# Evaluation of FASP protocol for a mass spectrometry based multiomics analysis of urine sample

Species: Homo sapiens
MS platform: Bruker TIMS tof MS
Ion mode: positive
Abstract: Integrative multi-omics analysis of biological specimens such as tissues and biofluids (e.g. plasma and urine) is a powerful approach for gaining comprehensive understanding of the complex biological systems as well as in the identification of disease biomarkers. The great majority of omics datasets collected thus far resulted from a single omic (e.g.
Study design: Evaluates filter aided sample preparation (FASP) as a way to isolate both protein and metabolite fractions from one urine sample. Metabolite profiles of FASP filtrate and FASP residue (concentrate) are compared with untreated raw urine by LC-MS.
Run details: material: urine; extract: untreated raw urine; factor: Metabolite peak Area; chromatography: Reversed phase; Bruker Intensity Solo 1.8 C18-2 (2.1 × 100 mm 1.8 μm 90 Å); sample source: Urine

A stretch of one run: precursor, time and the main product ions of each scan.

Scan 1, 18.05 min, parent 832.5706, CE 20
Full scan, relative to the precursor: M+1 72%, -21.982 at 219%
145.100: 1554 | 146.978: 5044 | 341.299: 1487 | 648.497: 1689 | 649.504: 2725 | 650.512: 1351 | 650.571: 4753 | 651.524: 1261 | 652.593: 5024 | 832.567: 10000

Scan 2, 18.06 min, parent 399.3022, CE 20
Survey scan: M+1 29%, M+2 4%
57.069: 409 | 71.048: 684 | 132.099: 504 | 147.089: 456 | 165.090: 523 | 184.071: 903 | 240.228: 608 | 265.718: 418 | 383.206: 399 | 399.303: 10000

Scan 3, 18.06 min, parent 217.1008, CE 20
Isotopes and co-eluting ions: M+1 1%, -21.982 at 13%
53.930: 1364 | 129.116: 1364 | 149.956: 1364 | 217.099: 10000

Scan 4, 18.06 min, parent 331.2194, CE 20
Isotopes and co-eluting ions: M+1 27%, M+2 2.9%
71.086: 3191 | 91.053: 958 | 108.124: 479 | 147.101: 3457 | 156.053: 479 | 180.028: 479 | 229.141: 905 | 231.113: 2288 | 259.076: 1809 | 331.219: 10000

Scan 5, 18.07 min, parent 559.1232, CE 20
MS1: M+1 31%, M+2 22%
54.926: 294 | 55.905: 294 | 88.106: 294 | 282.281: 1340 | 336.334: 327 | 357.059: 915 | 384.331: 555 | 409.896: 555 | 453.073: 327 | 559.121: 10000

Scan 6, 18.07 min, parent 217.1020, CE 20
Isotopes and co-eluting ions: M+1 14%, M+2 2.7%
43.021: 10000 | 55.054: 7368 | 78.023: 1578 | 178.010: 1578 | 180.096: 1578 | 201.802: 1578 | 205.841: 1578 | 214.782: 1578

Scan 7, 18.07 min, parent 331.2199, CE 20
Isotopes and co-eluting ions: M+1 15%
41.908: 1799 | 55.054: 9402 | 70.071: 10000 | 110.033: 1799 | 117.988: 1799 | 141.920: 1799 | 156.031: 1799 | 302.183: 1799 | 328.320: 1799

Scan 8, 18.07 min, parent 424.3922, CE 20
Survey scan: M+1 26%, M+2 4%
44.061: 3472 | 55.056: 2037 | 74.040: 1945 | 113.009: 1620 | 117.018: 1945 | 266.282: 1805 | 297.086: 1666 | 328.158: 1343 | 409.356: 1713 | 424.390: 10000

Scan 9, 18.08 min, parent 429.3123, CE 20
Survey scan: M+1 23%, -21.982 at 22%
158.133: 1193 | 236.983: 1930 | 304.216: 1790 | 311.288: 3264 | 325.302: 1299 | 326.306: 1228 | 342.208: 1123 | 385.251: 1299 | 410.373: 3157 | 429.313: 10000

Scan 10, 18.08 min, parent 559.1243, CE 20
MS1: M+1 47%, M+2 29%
166.156: 895 | 167.064: 649 | 295.204: 491 | 304.260: 684 | 403.242: 614 | 441.314: 421 | 539.525: 474 | 557.282: 211 | 557.433: 421 | 559.122: 10000

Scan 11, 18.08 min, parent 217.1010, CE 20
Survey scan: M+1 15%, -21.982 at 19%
45.034: 10000 | 46.899: 1526 | 54.948: 1526 | 60.001: 1526 | 75.982: 1526 | 124.865: 1526 | 133.872: 1526 | 151.808: 1694 | 165.100: 1526 | 217.101: 7290

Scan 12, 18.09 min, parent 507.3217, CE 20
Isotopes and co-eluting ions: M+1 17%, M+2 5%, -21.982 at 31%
76.919: 352 | 98.968: 352 | 100.956: 352 | 109.886: 352 | 148.925: 664 | 155.063: 1836 | 171.060: 2070 | 205.142: 352 | 228.233: 352 | 507.322: 10000

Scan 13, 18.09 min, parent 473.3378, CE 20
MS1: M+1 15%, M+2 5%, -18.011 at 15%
45.051: 732 | 57.069: 5854 | 130.987: 5039 | 177.122: 732 | 256.009: 732 | 263.135: 732 | 291.940: 1788 | 427.371: 1708 | 431.266: 1301 | 473.338: 10000

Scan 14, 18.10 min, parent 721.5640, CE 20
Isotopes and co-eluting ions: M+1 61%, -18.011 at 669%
112.119: 942 | 137.130: 719 | 352.213: 958 | 353.225: 8052 | 354.230: 1486 | 355.230: 782 | 536.522: 1086 | 719.537: 1965 | 719.547: 1901 | 721.563: 10000

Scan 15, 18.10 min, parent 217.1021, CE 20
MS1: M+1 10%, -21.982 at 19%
57.077: 7573 | 140.858: 1285 | 161.125: 2285 | 163.944: 2000 | 169.790: 1285 | 217.101: 10000

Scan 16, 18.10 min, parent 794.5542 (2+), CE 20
55.054: 1984 | 56.048: 2094 | 146.981: 7163 | 184.072: 10000 | 780.540: 4573 | 781.548: 4160 | 782.554: 3279 | 804.541: 2260 | 808.571: 3003 | 809.633: 2369

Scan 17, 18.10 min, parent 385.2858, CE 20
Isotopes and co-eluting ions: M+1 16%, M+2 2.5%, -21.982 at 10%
60.079: 1802 | 121.063: 1442 | 172.114: 1487 | 184.074: 1757 | 185.074: 1306 | 291.207: 1261 | 291.221: 2252 | 321.310: 3918 | 338.334: 1847 | 385.287: 10000

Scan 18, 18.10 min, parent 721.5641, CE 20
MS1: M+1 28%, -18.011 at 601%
40.960: 767 | 161.130: 767 | 351.208: 2013 | 353.223: 5493 | 354.216: 815 | 354.227: 815 | 355.181: 799 | 719.528: 2412 | 719.566: 1646 | 721.563: 10000

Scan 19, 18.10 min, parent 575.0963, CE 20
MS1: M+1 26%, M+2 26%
40.960: 4000 | 67.088: 1201 | 136.046: 5601 | 156.913: 2800 | 272.152: 3068 | 424.389: 4000 | 464.386: 9333 | 534.316: 1601 | 573.346: 5469 | 575.098: 10000

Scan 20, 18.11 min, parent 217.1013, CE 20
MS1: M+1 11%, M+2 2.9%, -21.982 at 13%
83.442: 1285 | 91.727: 1285 | 104.547: 1285 | 105.688: 1285 | 119.085: 5713 | 160.747: 1285 | 160.910: 1285 | 163.332: 1285 | 163.665: 1285 | 217.101: 10000

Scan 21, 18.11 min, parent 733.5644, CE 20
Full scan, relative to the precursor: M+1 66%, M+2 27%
111.114: 956 | 124.997: 685 | 184.071: 10000 | 185.075: 762 | 333.201: 581 | 365.225: 2532 | 366.230: 995 | 479.340: 633 | 731.599: 1409 | 733.563: 4534

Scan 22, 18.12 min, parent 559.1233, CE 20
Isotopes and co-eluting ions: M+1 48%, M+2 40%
223.060: 315 | 225.060: 171 | 234.035: 418 | 328.998: 110 | 375.093: 240 | 412.784: 446 | 424.386: 164 | 451.288: 404 | 477.189: 192 | 559.122: 10000

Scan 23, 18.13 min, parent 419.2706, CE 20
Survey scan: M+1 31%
53.960: 71 | 130.150: 356 | 137.033: 71 | 167.809: 71 | 207.889: 71 | 239.286: 71 | 239.987: 71 | 277.768: 316 | 278.276: 205 | 419.271: 10000

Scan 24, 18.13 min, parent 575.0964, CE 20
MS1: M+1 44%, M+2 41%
40.960: 6347 | 134.998: 2086 | 293.239: 4956 | 393.198: 4173 | 412.229: 2522 | 424.390: 2782 | 464.382: 1999 | 503.102: 1827 | 573.446: 3477 | 575.098: 10000

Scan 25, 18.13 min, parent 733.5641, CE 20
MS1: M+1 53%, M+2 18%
124.995: 628 | 184.072: 5347 | 185.075: 1378 | 186.076: 1149 | 233.172: 612 | 333.196: 1026 | 365.226: 2986 | 451.991: 674 | 731.587: 858 | 733.563: 10000

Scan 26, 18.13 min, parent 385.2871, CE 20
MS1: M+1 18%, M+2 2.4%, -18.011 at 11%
57.070: 1594 | 149.143: 326 | 172.149: 326 | 229.193: 1775 | 265.199: 1268 | 277.978: 1014 | 287.146: 1340 | 338.343: 1522 | 368.281: 544 | 385.287: 10000

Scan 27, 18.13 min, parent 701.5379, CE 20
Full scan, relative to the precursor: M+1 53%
109.100: 327 | 135.115: 274 | 184.070: 930 | 317.201: 366 | 333.198: 5269 | 334.202: 947 | 335.215: 4199 | 336.218: 643 | 369.350: 319 | 701.537: 10000

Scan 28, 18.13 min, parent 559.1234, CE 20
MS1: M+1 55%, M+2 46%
93.067: 279 | 175.145: 384 | 228.044: 183 | 301.050: 419 | 303.205: 271 | 357.062: 314 | 369.349: 227 | 372.091: 410 | 501.987: 305 | 559.123: 10000

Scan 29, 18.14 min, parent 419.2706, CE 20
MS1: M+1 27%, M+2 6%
40.962: 305 | 48.988: 74 | 57.069: 693 | 97.022: 380 | 165.913: 74 | 283.826: 74 | 298.256: 74 | 329.340: 74 | 332.964: 74 | 419.269: 10000

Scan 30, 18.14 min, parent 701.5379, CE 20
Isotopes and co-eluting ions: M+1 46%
43.053: 305 | 161.125: 263 | 184.069: 652 | 189.162: 267 | 333.198: 5820 | 334.202: 1230 | 335.214: 5767 | 336.219: 671 | 699.524: 382 | 701.538: 10000

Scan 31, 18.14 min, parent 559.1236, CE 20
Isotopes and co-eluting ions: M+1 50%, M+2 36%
60.081: 263 | 159.115: 263 | 225.924: 258 | 227.054: 301 | 281.290: 269 | 286.104: 226 | 355.070: 226 | 375.089: 252 | 530.727: 215 | 559.122: 10000

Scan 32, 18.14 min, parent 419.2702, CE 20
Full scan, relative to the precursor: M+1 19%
119.083: 410 | 145.912: 132 | 171.134: 472 | 177.108: 224 | 214.961: 279 | 241.957: 255 | 293.131: 596 | 346.168: 310 | 363.203: 310 | 419.271: 10000

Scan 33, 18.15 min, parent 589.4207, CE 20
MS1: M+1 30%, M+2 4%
61.090: 189 | 114.944: 189 | 178.870: 189 | 182.902: 189 | 183.074: 189 | 241.082: 440 | 347.279: 524 | 415.152: 881 | 478.326: 524 | 589.417: 10000

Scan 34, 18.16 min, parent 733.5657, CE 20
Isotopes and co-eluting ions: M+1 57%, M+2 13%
184.071: 10000 | 184.104: 1085 | 365.224: 8809 | 366.229: 2886 | 367.202: 1041 | 479.317: 1193 | 663.455: 955 | 731.563: 1432 | 731.603: 1996 | 733.565: 5703

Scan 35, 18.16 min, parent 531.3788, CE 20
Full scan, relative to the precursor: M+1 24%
46.035: 468 | 49.943: 127 | 57.039: 127 | 59.061: 297 | 134.087: 496 | 309.276: 468 | 382.216: 482 | 425.397: 779 | 464.381: 468 | 531.380: 10000

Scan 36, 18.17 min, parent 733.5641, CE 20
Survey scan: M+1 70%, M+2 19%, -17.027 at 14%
60.080: 959 | 136.049: 893 | 184.070: 10000 | 365.225: 8301 | 366.226: 2810 | 561.437: 850 | 686.414: 828 | 731.575: 893 | 731.603: 1677 | 733.558: 3857

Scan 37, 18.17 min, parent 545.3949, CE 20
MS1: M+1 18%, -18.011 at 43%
40.008: 163 | 183.082: 163 | 215.070: 163 | 278.759: 163 | 296.261: 1047 | 403.260: 343 | 426.243: 884 | 501.360: 704 | 529.366: 939 | 545.395: 10000

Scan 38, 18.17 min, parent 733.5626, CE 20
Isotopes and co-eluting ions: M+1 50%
59.058: 887 | 166.059: 848 | 184.071: 10000 | 321.193: 1223 | 365.224: 4656 | 366.227: 3452 | 367.236: 1124 | 731.565: 1065 | 731.601: 1519 | 733.561: 4419

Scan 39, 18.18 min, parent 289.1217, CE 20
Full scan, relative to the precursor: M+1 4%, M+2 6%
44.049: 2764 | 89.006: 3176 | 96.114: 529 | 158.177: 529 | 175.984: 2118 | 234.737: 529 | 239.286: 529 | 247.174: 2294 | 271.075: 1647 | 289.120: 10000

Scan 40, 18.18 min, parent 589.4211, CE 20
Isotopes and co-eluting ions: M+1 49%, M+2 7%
247.201: 626 | 339.193: 436 | 419.348: 512 | 484.050: 664 | 507.670: 399 | 529.363: 740 | 531.402: 550 | 544.084: 531 | 544.356: 455 | 589.419: 10000

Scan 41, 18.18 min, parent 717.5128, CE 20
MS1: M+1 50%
121.098: 1880 | 125.000: 1986 | 237.070: 1986 | 347.177: 1666 | 348.206: 1986 | 349.227: 1880 | 351.209: 4219 | 715.491: 2305 | 715.526: 2057 | 717.514: 10000

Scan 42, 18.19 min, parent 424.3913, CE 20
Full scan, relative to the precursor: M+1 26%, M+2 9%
43.052: 1880 | 124.111: 1489 | 127.997: 1135 | 229.191: 922 | 266.282: 1454 | 357.140: 780 | 365.193: 922 | 372.773: 1844 | 408.358: 1064 | 424.390: 10000

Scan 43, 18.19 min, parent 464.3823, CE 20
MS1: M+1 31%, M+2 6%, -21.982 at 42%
46.064: 130 | 135.040: 125 | 140.024: 73 | 148.924: 90 | 243.117: 116 | 359.147: 83 | 376.443: 97 | 378.194: 69 | 464.383: 10000

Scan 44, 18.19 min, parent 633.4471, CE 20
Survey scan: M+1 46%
55.018: 909 | 112.024: 120 | 117.980: 120 | 122.836: 120 | 141.069: 869 | 155.988: 120 | 163.987: 120 | 437.235: 281 | 631.558: 321 | 633.445: 10000

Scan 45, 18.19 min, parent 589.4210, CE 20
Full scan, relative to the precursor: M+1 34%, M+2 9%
56.074: 393 | 59.049: 600 | 110.102: 518 | 281.241: 414 | 281.292: 507 | 283.262: 497 | 307.307: 352 | 413.264: 518 | 520.131: 466 | 589.420: 10000

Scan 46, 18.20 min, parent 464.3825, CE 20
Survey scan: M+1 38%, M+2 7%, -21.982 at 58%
40.961: 68 | 84.042: 52 | 127.034: 86 | 283.172: 68 | 297.219: 56 | 298.009: 68 | 309.319: 77 | 319.082: 84 | 387.246: 66 | 464.383: 10000

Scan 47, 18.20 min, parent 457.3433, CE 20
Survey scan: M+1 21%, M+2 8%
45.034: 2037 | 94.069: 1343 | 116.947: 695 | 247.301: 1157 | 261.130: 949 | 315.176: 1389 | 377.334: 810 | 439.407: 486 | 441.321: 741 | 457.342: 10000

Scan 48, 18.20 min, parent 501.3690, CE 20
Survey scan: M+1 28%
45.031: 983 | 59.059: 967 | 60.055: 1117 | 91.061: 1033 | 118.963: 650 | 173.025: 550 | 402.241: 600 | 456.381: 600 | 483.378: 600 | 501.368: 10000

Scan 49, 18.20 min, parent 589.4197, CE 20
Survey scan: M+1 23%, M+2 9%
45.033: 530 | 247.201: 307 | 283.254: 413 | 505.016: 413 | 528.333: 191 | 530.426: 339 | 531.219: 275 | 587.470: 371 | 587.544: 477 | 589.418: 10000

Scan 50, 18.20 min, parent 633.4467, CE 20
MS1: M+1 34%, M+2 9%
264.269: 338 | 266.279: 487 | 281.060: 974 | 294.106: 433 | 361.212: 474 | 433.248: 406 | 463.233: 501 | 586.520: 704 | 631.347: 392 | 633.444: 10000

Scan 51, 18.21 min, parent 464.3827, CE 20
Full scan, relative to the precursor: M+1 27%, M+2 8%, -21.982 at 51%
46.064: 120 | 128.051: 101 | 131.067: 120 | 136.046: 135 | 149.021: 118 | 171.136: 120 | 207.028: 79 | 210.108: 101 | 450.521: 67 | 464.383: 10000

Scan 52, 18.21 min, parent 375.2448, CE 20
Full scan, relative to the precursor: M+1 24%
41.038: 164 | 55.053: 242 | 57.070: 195 | 156.137: 123 | 247.226: 283 | 268.995: 278 | 305.154: 164 | 356.350: 195 | 375.245: 10000

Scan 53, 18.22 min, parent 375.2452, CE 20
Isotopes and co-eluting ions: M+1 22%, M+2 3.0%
43.020: 394 | 93.023: 52 | 144.886: 52 | 145.917: 52 | 150.120: 52 | 156.869: 52 | 220.095: 110 | 269.993: 203 | 332.288: 162 | 375.245: 10000

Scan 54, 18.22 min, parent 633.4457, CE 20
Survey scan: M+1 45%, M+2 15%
71.085: 471 | 129.984: 471 | 250.165: 471 | 263.255: 539 | 441.315: 258 | 461.391: 303 | 465.254: 348 | 539.289: 303 | 616.597: 415 | 633.445: 10000

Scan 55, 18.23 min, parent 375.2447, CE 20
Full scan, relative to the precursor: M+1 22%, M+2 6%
43.053: 327 | 57.069: 275 | 75.042: 158 | 89.056: 385 | 167.104: 253 | 249.105: 195 | 297.138: 259 | 331.220: 185 | 357.297: 190 | 375.245: 10000

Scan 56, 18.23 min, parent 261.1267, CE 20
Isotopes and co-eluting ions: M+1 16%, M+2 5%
98.034: 292 | 120.080: 1559 | 243.114: 292 | 246.838: 292 | 261.127: 10000

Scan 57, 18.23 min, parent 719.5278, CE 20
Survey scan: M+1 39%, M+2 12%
40.960: 2258 | 184.070: 1836 | 349.198: 2507 | 351.193: 1787 | 351.210: 2035 | 353.229: 2854 | 354.227: 5234 | 717.513: 4790 | 717.575: 2778 | 719.527: 10000

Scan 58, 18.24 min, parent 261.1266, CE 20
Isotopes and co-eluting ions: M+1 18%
154.996: 279 | 167.093: 279 | 202.181: 279 | 261.127: 10000

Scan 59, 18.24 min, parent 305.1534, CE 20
43.611: 222 | 45.846: 566 | 57.122: 222 | 58.063: 2020 | 62.982: 640 | 63.329: 222 | 91.054: 1404 | 162.088: 443 | 212.232: 443 | 305.153: 10000

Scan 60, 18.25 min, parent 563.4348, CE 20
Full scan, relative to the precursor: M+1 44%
47.022: 337 | 50.901: 337 | 195.095: 1423 | 241.221: 674 | 282.281: 1498 | 324.331: 1722 | 452.354: 450 | 561.358: 1311 | 561.391: 1236 | 563.435: 10000

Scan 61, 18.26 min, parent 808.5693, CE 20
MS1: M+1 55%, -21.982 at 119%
125.093: 1316 | 146.979: 4656 | 184.071: 10000 | 369.349: 1415 | 575.487: 1434 | 604.530: 1788 | 625.507: 1945 | 626.507: 1532 | 749.493: 1454 | 808.573: 6719

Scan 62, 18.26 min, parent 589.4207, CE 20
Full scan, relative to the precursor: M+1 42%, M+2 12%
71.066: 70 | 74.076: 70 | 110.935: 70 | 194.111: 70 | 212.056: 70 | 230.249: 373 | 378.326: 101 | 419.455: 78 | 443.330: 303 | 589.420: 10000

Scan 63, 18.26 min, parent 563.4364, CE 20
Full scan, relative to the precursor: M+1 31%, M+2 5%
149.136: 1058 | 157.099: 668 | 195.093: 909 | 258.230: 612 | 382.292: 612 | 395.208: 909 | 445.454: 612 | 497.296: 594 | 561.355: 983 | 563.433: 10000

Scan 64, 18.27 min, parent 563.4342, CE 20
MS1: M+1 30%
69.884: 340 | 123.017: 340 | 123.127: 340 | 145.902: 340 | 156.975: 340 | 195.098: 1245 | 196.094: 2037 | 497.034: 981 | 561.392: 868 | 563.436: 10000

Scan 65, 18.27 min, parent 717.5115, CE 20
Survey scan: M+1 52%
133.080: 1682 | 335.222: 1351 | 349.231: 4023 | 351.207: 3303 | 369.345: 1411 | 441.235: 1351 | 520.242: 1621 | 715.522: 1411 | 715.688: 1592 | 717.510: 10000

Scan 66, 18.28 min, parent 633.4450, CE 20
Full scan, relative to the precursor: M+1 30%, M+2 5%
201.163: 820 | 252.960: 874 | 264.252: 984 | 266.280: 455 | 284.193: 820 | 373.235: 729 | 526.294: 966 | 565.440: 510 | 631.571: 765 | 633.445: 10000

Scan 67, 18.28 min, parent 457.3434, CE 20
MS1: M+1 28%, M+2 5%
62.980: 337 | 123.114: 403 | 209.112: 468 | 271.150: 279 | 345.208: 403 | 368.250: 370 | 399.764: 378 | 437.904: 1052 | 441.311: 386 | 457.344: 10000

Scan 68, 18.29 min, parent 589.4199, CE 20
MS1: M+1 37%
46.064: 654 | 119.070: 518 | 185.078: 444 | 250.178: 420 | 350.979: 358 | 403.065: 407 | 405.219: 617 | 529.368: 741 | 587.400: 395 | 589.420: 10000

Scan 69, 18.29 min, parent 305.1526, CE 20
41.961: 471 | 43.192: 471 | 45.034: 5498 | 57.153: 471 | 58.120: 471 | 61.237: 471 | 104.338: 1361 | 129.985: 3247 | 185.324: 681 | 305.153: 10000

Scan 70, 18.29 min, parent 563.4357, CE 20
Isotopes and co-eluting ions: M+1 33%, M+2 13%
57.069: 936 | 119.082: 985 | 158.133: 1207 | 195.097: 1675 | 281.292: 1946 | 479.330: 1133 | 505.235: 1871 | 561.369: 1355 | 561.391: 2340 | 563.436: 10000

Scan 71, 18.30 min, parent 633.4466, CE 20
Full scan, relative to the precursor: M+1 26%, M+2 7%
221.135: 396 | 262.251: 966 | 280.260: 793 | 338.377: 396 | 564.438: 500 | 566.882: 293 | 587.465: 327 | 616.594: 603 | 631.340: 586 | 633.447: 10000

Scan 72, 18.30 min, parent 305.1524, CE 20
40.960: 1021 | 43.794: 306 | 48.008: 306 | 55.380: 306 | 60.779: 306 | 71.081: 2959 | 91.054: 1361 | 191.849: 884 | 212.235: 2822 | 305.151: 10000

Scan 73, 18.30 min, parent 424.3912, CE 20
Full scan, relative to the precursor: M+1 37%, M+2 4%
45.031: 1127 | 57.068: 563 | 86.915: 423 | 92.984: 423 | 142.101: 1691 | 154.031: 469 | 157.139: 1737 | 158.133: 1597 | 266.283: 1361 | 424.390: 10000

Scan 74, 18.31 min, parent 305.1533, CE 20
40.960: 1250 | 47.580: 352 | 58.064: 3594 | 70.558: 352 | 91.054: 781 | 108.232: 352 | 146.998: 352 | 154.613: 352 | 213.236: 1211 | 305.153: 10000

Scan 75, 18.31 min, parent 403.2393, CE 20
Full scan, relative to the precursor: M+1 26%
46.065: 2168 | 185.083: 933 | 220.099: 536 | 232.079: 1096 | 232.099: 886 | 246.064: 979 | 277.103: 583 | 286.751: 769 | 335.087: 769 | 403.238: 10000

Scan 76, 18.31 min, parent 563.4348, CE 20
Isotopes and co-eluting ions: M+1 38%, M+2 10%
57.069: 682 | 175.146: 594 | 195.097: 519 | 196.102: 608 | 240.062: 549 | 247.238: 519 | 479.306: 831 | 497.037: 594 | 561.368: 1068 | 563.435: 10000

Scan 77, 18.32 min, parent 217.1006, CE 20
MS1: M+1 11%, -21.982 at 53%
44.049: 10000 | 61.272: 3215 | 96.314: 3215 | 116.506: 3215 | 127.311: 3215 | 162.061: 3215 | 162.610: 3215 | 179.287: 3215 | 200.433: 3215 | 201.271: 3215

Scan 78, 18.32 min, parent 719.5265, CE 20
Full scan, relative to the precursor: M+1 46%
148.118: 1448 | 349.195: 2377 | 349.229: 1530 | 350.229: 1147 | 351.208: 5708 | 353.227: 9482 | 631.435: 1503 | 717.525: 3169 | 717.565: 2759 | 719.531: 10000

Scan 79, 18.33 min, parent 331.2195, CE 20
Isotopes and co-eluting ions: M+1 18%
146.917: 1212 | 167.114: 682 | 176.871: 682 | 190.072: 682 | 224.021: 682 | 292.292: 682 | 331.219: 10000

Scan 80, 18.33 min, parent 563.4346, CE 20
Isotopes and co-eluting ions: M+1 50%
45.032: 1411 | 133.098: 1577 | 161.130: 1536 | 195.096: 3154 | 282.279: 1079 | 304.230: 1411 | 363.326: 1577 | 497.039: 1743 | 561.388: 3528 | 563.436: 10000

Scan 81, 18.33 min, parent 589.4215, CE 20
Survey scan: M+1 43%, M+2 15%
71.085: 367 | 177.113: 347 | 209.083: 469 | 265.037: 347 | 303.099: 347 | 393.210: 490 | 451.276: 510 | 483.014: 408 | 577.519: 449 | 589.422: 10000

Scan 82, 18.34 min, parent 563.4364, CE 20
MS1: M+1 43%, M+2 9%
40.961: 1433 | 44.048: 1818 | 93.070: 1888 | 195.096: 1119 | 275.108: 1189 | 282.271: 1328 | 283.276: 1888 | 286.166: 629 | 294.311: 1189 | 563.434: 10000

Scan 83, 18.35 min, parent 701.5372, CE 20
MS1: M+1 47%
121.099: 319 | 147.113: 583 | 184.069: 355 | 317.203: 284 | 333.198: 7480 | 334.203: 1931 | 335.214: 7207 | 336.217: 820 | 699.523: 512 | 701.538: 10000

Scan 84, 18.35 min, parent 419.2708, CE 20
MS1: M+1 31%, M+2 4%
40.056: 100 | 45.033: 385 | 140.044: 69 | 173.861: 69 | 246.062: 139 | 270.048: 69 | 342.987: 69 | 359.165: 131 | 374.299: 254 | 419.271: 10000

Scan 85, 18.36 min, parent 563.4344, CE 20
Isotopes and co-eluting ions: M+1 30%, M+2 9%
181.083: 1578 | 195.095: 1083 | 239.089: 1022 | 259.241: 743 | 262.254: 1332 | 385.351: 1548 | 477.890: 1486 | 507.358: 681 | 548.529: 805 | 563.435: 10000

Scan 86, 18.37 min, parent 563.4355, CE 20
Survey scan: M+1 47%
59.058: 1065 | 62.059: 2500 | 109.099: 3152 | 159.115: 913 | 195.096: 2435 | 301.211: 739 | 310.304: 956 | 464.383: 717 | 561.391: 2847 | 563.437: 10000

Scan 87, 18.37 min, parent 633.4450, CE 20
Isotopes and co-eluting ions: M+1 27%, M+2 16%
134.102: 1136 | 192.115: 1002 | 195.119: 1113 | 253.152: 1581 | 263.144: 802 | 264.265: 1337 | 353.212: 869 | 505.114: 802 | 617.597: 802 | 633.447: 10000

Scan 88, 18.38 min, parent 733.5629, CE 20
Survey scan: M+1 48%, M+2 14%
184.070: 7061 | 186.078: 1016 | 195.095: 1150 | 223.091: 1230 | 317.211: 1203 | 333.205: 989 | 365.224: 8130 | 365.265: 1844 | 731.594: 2354 | 733.565: 10000

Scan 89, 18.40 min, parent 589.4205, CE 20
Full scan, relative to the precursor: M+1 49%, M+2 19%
81.042: 100 | 117.088: 413 | 127.033: 301 | 166.061: 714 | 283.259: 256 | 316.097: 190 | 517.378: 234 | 531.255: 301 | 587.551: 178 | 589.419: 10000

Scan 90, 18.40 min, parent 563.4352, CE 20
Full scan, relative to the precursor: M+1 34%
60.043: 1581 | 62.068: 1923 | 109.100: 2008 | 169.070: 1666 | 186.156: 2693 | 195.096: 3462 | 365.127: 1367 | 464.895: 1453 | 497.040: 1410 | 563.436: 10000

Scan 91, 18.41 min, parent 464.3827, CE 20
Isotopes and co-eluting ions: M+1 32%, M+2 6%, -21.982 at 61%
43.017: 144 | 46.064: 144 | 60.044: 153 | 89.058: 118 | 133.084: 78 | 175.136: 123 | 186.080: 118 | 227.979: 139 | 329.203: 118 | 464.382: 10000

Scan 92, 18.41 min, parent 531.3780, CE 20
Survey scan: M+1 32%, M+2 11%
122.066: 1775 | 166.093: 767 | 203.184: 216 | 356.276: 216 | 359.142: 216 | 385.862: 216 | 394.684: 1175 | 411.390: 216 | 529.386: 504 | 531.379: 10000

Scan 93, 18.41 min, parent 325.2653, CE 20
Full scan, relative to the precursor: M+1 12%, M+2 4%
57.068: 3030 | 61.038: 3999 | 86.962: 545 | 118.914: 545 | 149.130: 2910 | 193.218: 545 | 210.250: 545 | 256.905: 1758 | 292.701: 545 | 325.266: 10000

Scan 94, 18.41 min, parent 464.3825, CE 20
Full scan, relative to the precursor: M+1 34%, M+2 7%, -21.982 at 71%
177.173: 51 | 196.948: 200 | 239.143: 73 | 328.226: 91 | 329.206: 51 | 335.155: 66 | 393.223: 149 | 405.214: 56 | 421.341: 68 | 464.383: 10000

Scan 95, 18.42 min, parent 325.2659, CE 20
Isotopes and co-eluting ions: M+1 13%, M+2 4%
86.880: 469 | 87.044: 1927 | 116.051: 1354 | 136.032: 677 | 239.146: 1823 | 264.270: 1562 | 269.268: 469 | 280.099: 469 | 325.266: 10000

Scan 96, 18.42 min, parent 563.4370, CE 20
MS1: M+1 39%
82.074: 1643 | 121.102: 1573 | 140.980: 1049 | 163.147: 1328 | 195.096: 1643 | 264.262: 1224 | 346.133: 1224 | 561.367: 1504 | 561.382: 1049 | 563.432: 10000

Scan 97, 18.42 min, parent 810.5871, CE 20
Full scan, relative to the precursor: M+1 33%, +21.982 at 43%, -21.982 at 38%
146.979: 2203 | 147.981: 1864 | 184.070: 10000 | 599.490: 1497 | 625.512: 1780 | 698.477: 1554 | 703.557: 2373 | 808.573: 5762 | 808.649: 2288 | 810.582: 5225

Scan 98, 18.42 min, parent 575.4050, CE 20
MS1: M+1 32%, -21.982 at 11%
41.000: 1208 | 65.913: 178 | 117.090: 178 | 120.981: 178 | 136.045: 911 | 170.088: 970 | 442.335: 713 | 464.384: 614 | 465.390: 594 | 575.403: 10000

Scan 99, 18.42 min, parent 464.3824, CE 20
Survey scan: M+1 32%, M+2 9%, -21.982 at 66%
166.059: 141 | 184.070: 125 | 295.148: 74 | 321.222: 65 | 337.158: 51 | 355.333: 63 | 464.383: 10000

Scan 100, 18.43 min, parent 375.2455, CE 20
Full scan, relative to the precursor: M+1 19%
45.032: 376 | 60.000: 175 | 136.090: 297 | 140.918: 79 | 234.121: 79 | 249.108: 341 | 262.134: 79 | 283.114: 323 | 330.276: 358 | 375.244: 10000

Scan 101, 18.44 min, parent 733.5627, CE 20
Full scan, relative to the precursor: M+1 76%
40.962: 1355 | 184.071: 4849 | 185.075: 2891 | 352.235: 1506 | 365.224: 10000 | 366.226: 2260 | 366.259: 1476 | 434.286: 1476 | 563.402: 1597 | 733.565: 8223

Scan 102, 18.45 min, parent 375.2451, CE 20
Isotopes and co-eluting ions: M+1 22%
57.070: 201 | 227.074: 227 | 254.189: 191 | 375.245: 10000

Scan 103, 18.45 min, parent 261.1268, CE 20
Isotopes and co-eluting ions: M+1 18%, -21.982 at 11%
70.063: 423 | 98.091: 423 | 145.117: 423 | 167.830: 423 | 199.833: 423 | 207.094: 1267 | 261.127: 10000

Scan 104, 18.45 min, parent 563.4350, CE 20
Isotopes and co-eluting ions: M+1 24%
109.100: 1982 | 122.062: 2112 | 187.993: 388 | 195.094: 2673 | 281.242: 1724 | 369.174: 1379 | 383.003: 2544 | 521.891: 733 | 561.378: 2629 | 563.434: 10000

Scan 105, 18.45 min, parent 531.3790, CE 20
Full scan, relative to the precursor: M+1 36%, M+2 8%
100.108: 298 | 106.125: 298 | 131.081: 1987 | 229.101: 795 | 348.162: 2020 | 372.249: 861 | 463.083: 1192 | 464.389: 497 | 517.120: 1060 | 531.377: 10000

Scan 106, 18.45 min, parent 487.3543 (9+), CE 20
46.064: 5581 | 46.080: 778 | 71.084: 660 | 158.133: 567 | 176.146: 963 | 424.391: 4539 | 425.393: 2308 | 442.402: 1820 | 487.355: 10000 | 489.307: 634

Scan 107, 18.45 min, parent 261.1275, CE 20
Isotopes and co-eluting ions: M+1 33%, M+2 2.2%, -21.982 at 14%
47.022: 285 | 50.962: 285 | 51.060: 285 | 109.138: 285 | 214.821: 285 | 235.764: 285 | 261.128: 10000

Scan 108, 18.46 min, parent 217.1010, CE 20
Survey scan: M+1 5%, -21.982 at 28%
98.954: 2812 | 158.871: 2812 | 208.991: 2812 | 217.101: 10000

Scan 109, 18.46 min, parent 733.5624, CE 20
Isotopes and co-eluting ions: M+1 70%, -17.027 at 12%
72.078: 1212 | 163.011: 2010 | 166.061: 1405 | 238.155: 1212 | 333.194: 2122 | 333.208: 1185 | 365.223: 8511 | 731.526: 1102 | 731.567: 1102 | 733.564: 10000

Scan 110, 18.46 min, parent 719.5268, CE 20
121.099: 1744 | 191.103: 1589 | 333.196: 1628 | 349.195: 3333 | 351.213: 2286 | 353.226: 6553 | 370.347: 3179 | 717.511: 9883 | 717.564: 3914 | 719.527: 10000

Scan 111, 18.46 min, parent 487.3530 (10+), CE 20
40.960: 1057 | 46.064: 7007 | 75.024: 807 | 91.053: 705 | 158.134: 1131 | 176.144: 1615 | 424.390: 7886 | 425.393: 1674 | 442.398: 3555 | 487.353: 10000

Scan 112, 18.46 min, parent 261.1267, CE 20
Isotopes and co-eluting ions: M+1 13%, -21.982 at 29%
40.960: 1350 | 116.011: 380 | 219.784: 380 | 261.126: 10000

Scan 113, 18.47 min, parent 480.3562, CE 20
43.053: 10000 | 45.032: 5415 | 46.064: 4128 | 55.054: 5415 | 57.067: 4221 | 133.084: 3853 | 239.141: 4678 | 415.144: 2935 | 440.218: 3853 | 480.356: 5503

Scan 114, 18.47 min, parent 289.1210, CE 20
81.072: 4871 | 105.963: 1218 | 148.119: 5303 | 193.992: 1740 | 203.991: 3303 | 240.240: 782 | 259.800: 782 | 278.843: 782 | 289.119: 10000

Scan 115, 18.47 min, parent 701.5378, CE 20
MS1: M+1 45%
135.116: 381 | 147.115: 513 | 161.129: 786 | 184.070: 713 | 195.096: 490 | 333.199: 6655 | 334.203: 1449 | 335.214: 7393 | 336.218: 776 | 701.537: 10000

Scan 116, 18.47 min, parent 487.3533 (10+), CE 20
46.065: 7783 | 47.068: 1774 | 75.026: 1420 | 158.134: 2107 | 424.388: 6055 | 425.393: 3303 | 426.403: 1086 | 442.400: 6030 | 487.353: 10000 | 489.314: 1796

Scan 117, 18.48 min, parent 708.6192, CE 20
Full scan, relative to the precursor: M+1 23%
46.065: 10000 | 147.116: 475 | 179.186: 802 | 231.167: 633 | 257.230: 542 | 295.222: 746 | 369.344: 3186 | 643.518: 531 | 706.579: 667 | 708.610: 1085

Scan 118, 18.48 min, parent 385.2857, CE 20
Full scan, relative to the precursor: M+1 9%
40.964: 1595 | 71.084: 889 | 89.043: 1533 | 116.048: 1779 | 128.830: 276 | 191.179: 1779 | 217.924: 307 | 338.336: 1841 | 355.339: 1074 | 385.286: 10000
